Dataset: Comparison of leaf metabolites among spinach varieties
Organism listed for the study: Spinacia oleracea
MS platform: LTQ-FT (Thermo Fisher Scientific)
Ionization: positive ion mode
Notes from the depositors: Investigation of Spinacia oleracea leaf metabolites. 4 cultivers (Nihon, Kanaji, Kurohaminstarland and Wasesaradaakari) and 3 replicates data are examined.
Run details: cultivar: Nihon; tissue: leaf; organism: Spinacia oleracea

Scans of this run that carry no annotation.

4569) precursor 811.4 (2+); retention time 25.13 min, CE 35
736.8 100
680.4 63
788.5 26
737.5 25
723.0 19
1165.5 18
666.3 12
793.7 8
1164.5 8
1222.7 8
1066.5 6
1221.7 5
1166.6 5
1065.4 4

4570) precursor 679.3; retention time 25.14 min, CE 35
647.2 100
522.1 34
464.1 19
490.2 17
629.1 12
643.1 7
508.1 7
661.1 7
611.2 6
401.2 5
603.2 5
619.2 4
587.2 4
315.2 3

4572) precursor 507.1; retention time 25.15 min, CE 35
331.1 100

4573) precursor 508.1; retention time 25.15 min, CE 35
332.1 100
331.2 74

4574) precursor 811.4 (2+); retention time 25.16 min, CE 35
737.0 100
680.4 61
788.5 17
722.9 16
1165.5 15
666.5 10
1222.5 8
793.6 6
1164.5 6
1066.4 6
1065.5 5
728.1 5
1166.5 5
738.0 5

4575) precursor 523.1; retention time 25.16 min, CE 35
347.1 100
361.2 56

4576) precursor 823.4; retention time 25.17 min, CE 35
791.3 100
805.2 96
802.9 83
647.1 82
795.4 77
661.2 72
786.9 54
547.3 48
629.4 46
584.2 35
545.1 33
449.3 28
812.2 27
486.9 27

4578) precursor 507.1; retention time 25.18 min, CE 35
331.1 100

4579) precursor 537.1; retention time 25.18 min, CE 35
361.1 100

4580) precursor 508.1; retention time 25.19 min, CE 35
332.1 100
331.1 38

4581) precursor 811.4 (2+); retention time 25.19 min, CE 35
736.7 100
680.5 54
737.5 29
788.5 19
1165.5 19
679.9 17
722.8 14
666.2 12
1164.5 9
1066.6 8
727.9 7
794.0 7
1222.6 7
1166.5 6

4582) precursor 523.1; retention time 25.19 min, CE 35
347.1 100
361.1 23
